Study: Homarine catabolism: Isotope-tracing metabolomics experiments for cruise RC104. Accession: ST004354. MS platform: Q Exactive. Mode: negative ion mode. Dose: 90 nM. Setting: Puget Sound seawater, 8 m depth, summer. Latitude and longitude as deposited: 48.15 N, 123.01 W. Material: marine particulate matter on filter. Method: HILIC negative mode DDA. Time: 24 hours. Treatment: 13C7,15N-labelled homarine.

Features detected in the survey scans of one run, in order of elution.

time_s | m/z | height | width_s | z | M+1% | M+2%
818 | 73.0282 | 2.2e4 | 21 | - | - | -
818 | 63.9913 | 1.9e4 | 42 | - | - | -
818 | 818.2619 | 1.5e4 | 9 | - | - | -
819 | 145.0509 | 9.8e4 | 7 | - | - | -
819 | 131.0352 | 6.4e4 | 5 | - | - | -
819 | 144.0557 | 3.2e4 | 15 | - | - | -
819 | 177.0774 | 2.8e4 | 28 | - | - | -
819 | 61.9980 | 2.7e4 | 58 | - | - | -
819 | 89.0132 | 2.3e4 | 13 | - | - | -
819 | 136.8619 | 1.9e4 | 5 | - | - | -
819 | 119.0603 | 1.8e4 | 32 | - | - | -
819 | 286.8885 | 1.5e4 | 12 | - | - | -
822 | 61.0184 | 2.3e4 | 17 | - | - | -
822 | 181.0134 | 1.4e4 | 25 | - | - | -
823 | 143.1067 | 3.4e4 | 84 | - | - | -
823 | 179.0552 | 3.0e4 | 21 | - | - | -
824 | 66.0085 | 4.6e4 | 7 | - | - | -
824 | 94.0034 | 1.8e4 | 8 | - | - | -
824 | 140.0455 | 1.7e4 | 54 | - | - | -
824 | 104.0242 | 1.5e4 | 9 | - | - | -
824 | 344.8518 | 1.5e4 | 16 | - | - | -
826 | 264.8995 | 1.7e4 | 56 | - | - | -
827 | 65.9973 | 2.0e4 | 9 | - | - | -
828 | 172.9760 | 1.7e4 | 41 | - | - | -
828 | 380.8527 | 1.6e4 | 80 | - | - | -
830 | 322.8621 | 4.5e4 | 69 | - | - | -
831 | 253.9023 | 1.7e4 | 33 | - | - | -
831 | 255.9006 | 1.7e4 | 44 | - | - | -
831 | 182.9548 | 1.5e4 | 41 | - | - | -
832 | 122.9664 | 6.8e4 | 92 | - | - | -
832 | 61.0256 | 1.5e4 | 15 | - | - | -
834 | 140.9645 | 8.5e4 | 82 | - | - | -
834 | 145.0509 | 8.3e4 | 10 | - | - | -
834 | 61.1149 | 7.0e4 | 12 | - | - | -
834 | 93.0081 | 2.9e4 | 34 | - | - | -
834 | 294.8770 | 2.8e4 | 44 | - | - | -
834 | 133.0396 | 2.4e4 | 4 | - | - | -
834 | 277.8893 | 2.2e4 | 33 | - | - | -
834 | 92.9743 | 1.7e4 | 48 | - | - | -
835 | 280.9054 | 5.8e4 | 56 | - | - | -
835 | 152.0455 | 2.1e4 | 14 | - | - | -
835 | 165.0772 | 2.0e4 | 13 | - | - | -
835 | 116.9583 | 2.0e4 | 16 | - | - | -
835 | 94.0033 | 1.8e4 | 9 | - | - | -
835 | 173.0460 | 1.6e4 | 21 | - | - | -
835 | 261.8911 | 1.6e4 | 38 | - | - | -
836 | 382.8170 | 2.2e4 | 28 | - | - | -
836 | 297.8855 | 1.7e4 | 28 | - | - | -
837 | 211.2792 | 4.2e4 | 12 | - | - | -
837 | 289.0330 | 2.7e4 | 23 | - | - | -
837 | 362.8548 | 1.9e4 | 70 | - | - | -
837 | 123.0188 | 1.5e4 | 12 | - | - | -
839 | 121.0283 | 3.2e4 | 18 | - | - | -
839 | 285.8780 | 3.1e4 | 21 | - | - | -
839 | 241.0114 | 2.8e4 | 16 | - | - | -
839 | 272.9242 | 2.4e4 | 26 | - | - | -
839 | 139.0502 | 2.2e4 | 12 | - | - | -
839 | 187.0618 | 1.8e4 | 12 | - | - | -
839 | 181.9581 | 1.7e4 | 41 | - | - | -
839 | 127.0501 | 1.7e4 | 13 | - | - | -
839 | 164.0456 | 1.4e4 | 41 | - | - | -
840 | 214.9332 | 4.7e4 | 82 | - | - | -
840 | 129.0910 | 2.5e4 | 62 | - | - | -
840 | 291.8687 | 1.4e4 | 24 | - | - | -
842 | 246.9295 | 3.8e4 | 57 | - | - | -
842 | 112.9843 | 2.9e4 | 58 | - | - | -
842 | 328.8792 | 2.8e4 | 53 | - | - | -
842 | 65.9972 | 2.1e4 | 13 | - | - | -
842 | 396.8298 | 1.4e4 | 42 | - | - | -
843 | 222.9294 | 4.3e4 | 80 | - | - | -
843 | 61.0360 | 2.9e4 | 15 | - | - | -
843 | 204.9125 | 2.1e4 | 59 | - | - | -
843 | 278.8812 | 1.5e4 | 36 | - | - | -
844 | 262.9073 | 7.0e4 | 68 | - | - | -
844 | 314.8810 | 3.6e4 | 72 | - | - | -
844 | 105.9347 | 2.3e4 | 88 | - | - | -
844 | 327.8630 | 2.1e4 | 26 | - | - | -
846 | 94.9917 | 8.2e4 | 54 | - | - | -
846 | 188.9387 | 3.6e4 | 74 | - | - | -
846 | 346.8771 | 2.2e4 | 46 | - | - | -
846 | 302.8656 | 2.2e4 | 11 | - | - | -
847 | 172.9162 | 4.0e4 | 54 | - | - | -
847 | 132.9832 | 3.6e4 | 50 | - | - | -
847 | 150.9584 | 2.5e4 | 40 | - | - | -
847 | 212.1225 | 2.0e4 | 50 | - | - | -
847 | 335.8513 | 1.9e4 | 22 | - | - | -
848 | 98.9655 | 1.1e5 | 32 | - | - | -
848 | 164.9385 | 9.4e4 | 94 | - | - | -
848 | 180.9573 | 7.4e4 | 84 | - | - | -
848 | 228.9315 | 3.1e4 | 70 | - | - | -
848 | 61.0164 | 2.3e4 | 11 | - | - | -
848 | 254.9260 | 1.9e4 | 28 | - | - | -
849 | 665.2150 | 2.0e4 | 28 | - | - | -
849 | 288.8867 | 1.6e4 | 84 | - | - | -
849 | 284.2675 | 1.4e4 | 29 | - | - | -
851 | 282.8696 | 3.2e4 | 9 | - | - | -
851 | 80.0105 | 2.9e4 | 30 | - | - | -
851 | 142.9621 | 1.8e4 | 29 | - | - | -
852 | 296.8828 | 3.1e4 | 58 | - | - | -
852 | 241.8948 | 2.3e4 | 23 | - | - | -
852 | 256.9108 | 1.9e4 | 12 | - | - | -
854 | 244.9031 | 3.2e4 | 43 | - | - | -
854 | 61.0025 | 1.4e4 | 66 | - | - | -
855 | 190.9179 | 9.6e4 | 99 | - | - | -
855 | 388.8340 | 2.7e4 | 56 | - | - | -
855 | 206.9519 | 2.2e4 | 27 | - | - | -
855 | 247.9117 | 1.5e4 | 9 | - | - | -
856 | 188.9536 | 6.6e4 | 77 | 1 | 18 | -
856 | 166.9565 | 4.1e4 | 52 | - | - | -
856 | 149.9616 | 2.8e4 | 37 | - | - | -
856 | 274.8808 | 2.7e4 | 12 | - | - | -
857 | 73.0282 | 2.2e4 | 29 | - | - | -
859 | 238.9483 | 1.5e4 | 27 | - | - | -
859 | 211.0665 | 1.4e4 | 12 | - | - | -
860 | 137.0345 | 3.3e4 | 15 | - | - | -
860 | 211.9170 | 2.9e4 | 8 | - | - | -
860 | 113.0344 | 2.4e4 | 18 | - | - | -
860 | 249.8837 | 2.2e4 | 17 | - | - | -
860 | 238.9072 | 2.1e4 | 59 | - | - | -
860 | 98.0347 | 2.1e4 | 19 | - | - | -
860 | 235.9042 | 1.9e4 | 12 | - | - | -
860 | 216.0884 | 1.6e4 | 17 | - | - | -
860 | 161.0823 | 1.6e4 | 15 | - | - | -
860 | 362.0506 | 1.5e4 | 23 | - | - | -
860 | 140.0454 | 1.5e4 | 14 | - | - | -
860 | 354.8733 | 1.5e4 | 13 | - | - | -
861 | 259.0222 | 1.1e5 | 27 | 1 | 15 | -
861 | 252.8920 | 3.3e4 | 25 | - | - | -
861 | 232.8956 | 3.2e4 | 58 | - | - | -
861 | 196.9351 | 2.9e4 | 57 | - | - | -
861 | 69.0081 | 1.7e4 | 9 | - | - | -
861 | 294.9035 | 1.5e4 | 10 | - | - | -
861 | 205.0349 | 1.4e4 | 12 | - | - | -
861 | 297.8856 | 1.4e4 | 7 | - | - | -
863 | 162.9591 | 6.5e4 | 77 | - | - | -
863 | 146.0350 | 2.6e4 | 13 | - | - | -
863 | 198.0778 | 1.9e4 | 14 | - | - | -
864 | 108.0191 | 3.9e4 | 11 | - | - | -
864 | 119.0239 | 2.8e4 | 19 | - | - | -
864 | 152.0455 | 1.9e4 | 12 | - | - | -
864 | 150.0299 | 1.5e4 | 8 | - | - | -
865 | 94.9917 | 7.7e4 | 25 | - | - | -
865 | 96.0554 | 3.6e4 | 13 | - | - | -
865 | 324.8542 | 1.9e4 | 28 | - | - | -
867 | 130.0399 | 7.0e4 | 18 | - | - | -
867 | 258.8817 | 5.1e4 | 5 | - | - | -
867 | 176.9317 | 3.9e4 | 6 | - | - | -
867 | 146.0713 | 2.8e4 | 12 | - | - | -
867 | 160.0506 | 2.6e4 | 12 | - | - | -
867 | 224.9059 | 2.3e4 | 7 | - | - | -
867 | 120.0191 | 1.8e4 | 10 | - | - | -
867 | 89.0132 | 1.6e4 | 18 | - | - | -
867 | 212.1242 | 1.4e4 | 10 | - | - | -
868 | 192.9094 | 1.0e5 | 6 | - | - | -
868 | 158.9336 | 7.3e4 | 5 | - | - | -
868 | 254.8561 | 6.7e4 | 5 | - | - | -
868 | 175.0617 | 4.8e4 | 15 | - | - | -
868 | 226.8851 | 4.2e4 | 5 | - | - | -
868 | 210.9073 | 2.8e4 | 5 | - | - | -
868 | 108.0555 | 2.4e4 | 12 | - | - | -
869 | 149.0081 | 5.0e4 | 29 | - | - | -
869 | 133.0589 | 1.7e4 | 23 | - | - | -
873 | 61.0142 | 6.5e4 | 6 | - | - | -
873 | 138.9696 | 5.9e4 | 6 | - | - | -
873 | 98.0234 | 5.8e4 | 18 | - | - | -
874 | 92.0241 | 1.1e5 | 19 | - | - | -
874 | 123.0552 | 1.1e5 | 4 | - | - | -
874 | 82.0398 | 1.0e5 | 27 | - | - | -
874 | 134.0349 | 9.9e4 | 19 | - | - | -
874 | 133.0508 | 8.6e4 | 5 | - | - | -
874 | 212.8737 | 7.2e4 | 9 | - | - | -
874 | 211.2796 | 5.2e4 | 14 | - | - | -
878 | 93.0333 | 1.1e5 | 42 | - | - | -
883 | 205.1593 | 1.1e5 | 574 | - | - | -
886 | 95.9510 | 1.2e5 | 8 | - | - | -
889 | 212.8742 | 9.3e4 | 16 | - | - | -
893 | 91.0209 | 1.1e5 | 7 | - | - | -
893 | 138.9366 | 5.7e4 | 5 | - | - | -
895 | 117.0182 | 4.4e4 | 34 | - | - | -
897 | 93.0333 | 1.1e5 | 30 | - | - | -
897 | 412.8441 | 3.5e4 | 9 | - | - | -
898 | 102.0547 | 7.9e4 | 5 | - | - | -
899 | 254.8942 | 4.1e4 | 10 | - | - | -
899 | 283.6316 | 3.0e4 | 15 | - | - | -
900 | 215.0094 | 7.1e4 | 36 | - | - | -
903 | 175.0618 | 5.1e4 | 17 | - | - | -
903 | 177.0774 | 3.4e4 | 12 | - | - | -
904 | 61.0028 | 2.8e4 | 6 | - | - | -
904 | 154.9647 | 2.5e4 | 7 | - | - | -
904 | 232.8830 | 2.5e4 | 12 | - | - | -
904 | 486.8623 | 1.9e4 | 7 | - | - | -
905 | 212.1324 | 3.4e4 | 7 | - | - | -
905 | 135.0553 | 2.5e4 | 11 | - | - | -
905 | 67.0289 | 1.6e4 | 12 | - | - | -
906 | 131.0352 | 1.2e5 | 5 | - | - | -
906 | 150.0663 | 6.9e4 | 29 | - | - | -
906 | 162.0664 | 6.4e4 | 13 | - | - | -
906 | 90.0085 | 5.2e4 | 9 | - | - | -
906 | 96.7130 | 5.1e4 | 6 | - | - | -
906 | 149.0459 | 4.5e4 | 9 | - | - | -
